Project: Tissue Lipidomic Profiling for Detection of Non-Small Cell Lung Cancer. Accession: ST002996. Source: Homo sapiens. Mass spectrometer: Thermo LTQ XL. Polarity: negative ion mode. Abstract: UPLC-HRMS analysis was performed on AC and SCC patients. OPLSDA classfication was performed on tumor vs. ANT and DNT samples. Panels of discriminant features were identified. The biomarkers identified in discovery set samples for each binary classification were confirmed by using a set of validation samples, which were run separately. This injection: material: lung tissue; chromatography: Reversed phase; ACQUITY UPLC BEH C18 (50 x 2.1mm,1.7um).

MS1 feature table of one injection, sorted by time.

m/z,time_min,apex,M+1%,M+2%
894.5887,5.46,3.5e4,-,-
118.9909,5.46,3.1e4,-,-
808.5493,5.48,3.2e5,52,-
113.0228,5.48,4.1e4,-,-
847.4367,5.50,6.4e4,-,-
919.5492,5.50,5.2e4,-,-
181.0704,5.50,4.9e4,-,-
134.0344,5.50,4.2e4,-,-
239.0312,5.50,3.4e4,-,-
226.8000,5.50,3.1e4,-,-
252.0155,5.50,2.9e4,-,-
771.4549,5.50,2.9e4,-,-
1175.7747,5.52,3.5e5,84,32
136.9977,5.52,2.5e5,-,-
834.5635,5.52,1.4e5,-,-
187.0962,5.52,1.1e5,-,-
943.4004,5.52,4.1e4,-,-
814.5598,5.54,2.5e5,-,-
790.5448,5.54,9.1e4,79,-
879.5849,5.54,6.2e4,-,-
170.0094,5.54,4.1e4,-,-
836.5801,5.57,4.2e5,54,-
902.5898,5.57,2.2e5,54,-
173.0805,5.57,8.4e4,-,-
839.5051,5.57,6.1e4,-,-
201.1119,5.57,4.3e4,-,-
130.0394,5.57,4.1e4,-,-
139.0133,5.57,3.9e4,-,-
873.4561,5.59,9.3e4,-,-
783.4794,5.59,8.9e4,-,-
951.4057,5.59,6.2e4,-,-
249.9772,5.59,4.7e4,-,-
230.0196,5.59,4.3e4,-,-
155.0346,5.59,4.1e4,-,-
221.1535,5.59,3.4e4,-,-
118.0493,5.59,2.9e4,-,-
293.1753,5.61,2.3e5,-,-
1151.7030,5.61,8.6e4,-,-
163.0386,5.61,3.6e4,-,-
240.0154,5.61,3.4e4,-,-
128.0337,5.65,7.6e4,-,-
138.0181,5.65,7.5e4,-,-
233.1537,5.65,6.3e4,-,-
1068.6667,5.68,2.7e5,73,-
794.5549,5.68,2.4e5,-,-
135.0297,5.68,2.1e5,-,-
508.4718,5.68,1.0e5,-,-
173.9931,5.68,8.2e4,-,-
622.4657,5.70,4.4e5,46,-
810.5642,5.70,4.2e5,45,-
544.4488,5.70,1.9e5,-,-
195.0399,5.70,1.9e5,-,-
111.0183,5.70,1.4e5,-,-
690.5057,5.72,4.8e5,43,-
815.5538,5.72,3.6e5,49,-
774.5964,5.74,2.8e5,-,-
737.5359,5.74,2.4e5,50,-
897.5471,5.74,1.1e5,-,-
187.1433,5.74,9.4e4,-,-
791.5920,5.76,3.7e5,55,-
186.8925,5.76,1.9e5,-,-
751.5716,5.76,1.3e5,-,-
766.5018,5.79,1.3e5,-,-
186.8805,5.79,1.2e5,-,-
689.5495,5.81,1.9e5,-,-
786.5174,5.81,1.8e5,-,-
754.5414,5.81,1.4e5,-,-
281.2477,5.81,9.0e4,-,-
187.6333,5.81,8.7e4,-,-
794.5023,5.83,4.7e5,-,-
193.3846,5.83,3.7e5,-,-
571.4676,5.83,2.3e5,-,-
534.4873,5.83,2.3e5,-,-
597.4831,5.83,2.0e5,-,-
193.6353,5.83,1.7e5,-,-
849.5641,5.83,1.4e5,-,-
570.4649,5.85,3.5e5,-,-
845.5407,5.85,1.8e5,-,-
821.5723,5.85,1.2e5,-,-
173.0807,5.85,1.1e5,-,-
161.0441,5.85,1.1e5,-,-
206.6412,5.87,1.0e5,-,-
158.9740,5.87,7.8e4,-,-
182.0177,5.87,7.0e4,-,-
766.5381,5.91,3.5e5,58,-
860.6093,5.91,1.5e5,-,-
870.5891,5.93,2.0e5,-,-
894.5453,5.93,1.9e5,-,-
139.0054,5.93,1.0e5,-,-
847.5320,5.94,2.0e5,-,-
630.5086,5.94,1.1e5,-,-
726.5087,5.94,1.1e5,-,-
159.0649,5.94,7.5e4,-,-
100.7361,5.94,6.5e4,-,-
166.0391,5.94,6.2e4,-,-
223.0273,5.96,4.0e5,-,-
817.5013,5.96,3.5e5,63,-
149.0080,5.96,2.3e5,-,-
765.5221,5.96,1.9e5,-,-
151.0134,5.96,7.1e4,-,-
165.0394,5.98,4.4e5,-,-
239.0586,5.98,4.2e5,-,-
820.5705,5.98,1.9e5,-,-
776.6184,5.98,1.5e5,-,-
297.0463,5.98,9.8e4,-,-
240.0581,5.98,7.0e4,-,-
313.0777,6.02,5.0e5,-,-
204.0037,6.02,1.0e5,-,-
315.0748,6.02,9.4e4,-,-
194.1371,6.02,9.4e4,-,-
101.0609,6.02,7.1e4,-,-
224.0266,6.02,7.1e4,-,-
201.9881,6.02,6.5e4,-,-
716.5223,6.04,3.2e5,56,-
671.4656,6.04,6.7e4,-,-
812.5800,6.04,6.5e4,-,-
790.5298,6.06,2.8e5,-,-
776.4831,6.06,1.1e5,-,-
159.0296,6.06,8.5e4,-,-
135.0184,6.06,6.3e4,-,-
133.0126,6.08,3.6e5,-,-
171.0187,6.08,4.9e4,-,-
116.0238,6.13,1.5e5,-,-
700.5276,6.13,1.2e5,-,-
180.0301,6.13,8.7e4,-,-
129.0541,6.13,6.7e4,-,-
792.5295,6.17,2.2e5,33,-
200.8921,6.17,8.8e4,-,-
659.5127,6.19,4.8e5,40,-
846.5863,6.19,3.9e5,49,-
743.5405,6.19,3.5e5,-,-
606.5087,6.19,2.1e5,46,-
178.9763,6.19,2.0e5,-,-
200.6412,6.19,1.7e5,-,-
132.8662,6.19,1.1e5,-,-
736.5211,6.19,1.1e5,-,-
781.5365,6.19,1.0e5,-,-
208.0252,6.19,7.5e4,-,-
132.0286,6.19,7.4e4,-,-
747.4579,6.19,6.7e4,-,-
138.0081,6.19,5.7e4,-,-
177.0042,6.23,8.3e4,-,-
794.5342,6.23,7.4e4,-,-
122.0231,6.23,7.2e4,-,-
233.1536,6.23,5.5e4,-,-
699.4967,6.26,3.1e5,58,-
735.5155,6.26,2.3e5,-,-
876.5736,6.26,9.8e4,-,-
872.5989,6.26,9.1e4,-,-
896.5626,6.26,8.6e4,-,-
764.5479,6.30,3.0e5,35,-
873.5500,6.30,8.6e4,-,-
839.5485,6.30,8.2e4,-,-
161.0441,6.30,8.0e4,-,-
146.0344,6.30,6.9e4,-,-
207.1452,6.30,5.1e4,-,-
802.4956,6.32,1.6e5,-,-
819.5493,6.32,8.4e4,-,-
767.4853,6.32,6.7e4,-,-
185.0807,6.32,4.9e4,-,-
734.4977,6.34,5.3e5,28,-
768.5547,6.34,1.8e5,54,-
886.4784,6.34,1.7e5,-,-
221.3888,6.34,1.6e5,-,-
211.0354,6.34,1.1e5,-,-
690.5612,6.34,1.0e5,-,-
222.0145,6.34,8.8e4,-,-
786.5652,6.34,8.7e4,-,-
115.9190,6.34,6.6e4,-,-
242.1752,6.34,6.1e4,-,-
221.6396,6.36,7.9e4,-,-
662.4758,6.36,7.1e4,-,-
885.6401,6.39,2.9e5,-,-
885.4328,6.39,1.3e5,-,-
135.0184,6.39,6.8e4,-,-
145.0491,6.39,6.3e4,-,-
204.0038,6.39,5.9e4,-,-
721.4343,6.42,1.3e5,-,-
746.5674,6.42,1.1e5,-,-
229.0244,6.42,7.5e4,-,-
180.3765,6.42,6.3e4,-,-
862.5945,6.44,5.1e5,51,-
164.9927,6.44,1.1e5,-,-
121.9980,6.44,9.1e4,-,-
688.5452,6.44,8.9e4,-,-
171.0185,6.44,6.5e4,-,-
885.4756,6.48,2.1e5,-,-
164.0087,6.48,1.4e5,-,-
123.0071,6.48,1.0e5,-,-
201.9881,6.48,7.3e4,-,-
747.4466,6.50,2.9e5,54,-
186.8805,6.50,1.4e5,-,-
747.4272,6.50,1.2e5,-,-
908.6291,6.50,1.1e5,-,-
233.1536,6.50,5.9e4,-,-
790.5336,6.53,3.2e5,66,-
734.5330,6.53,9.6e4,-,-
748.4625,6.53,7.6e4,-,-
144.0187,6.53,6.3e4,-,-
555.4808,6.56,8.6e4,-,-
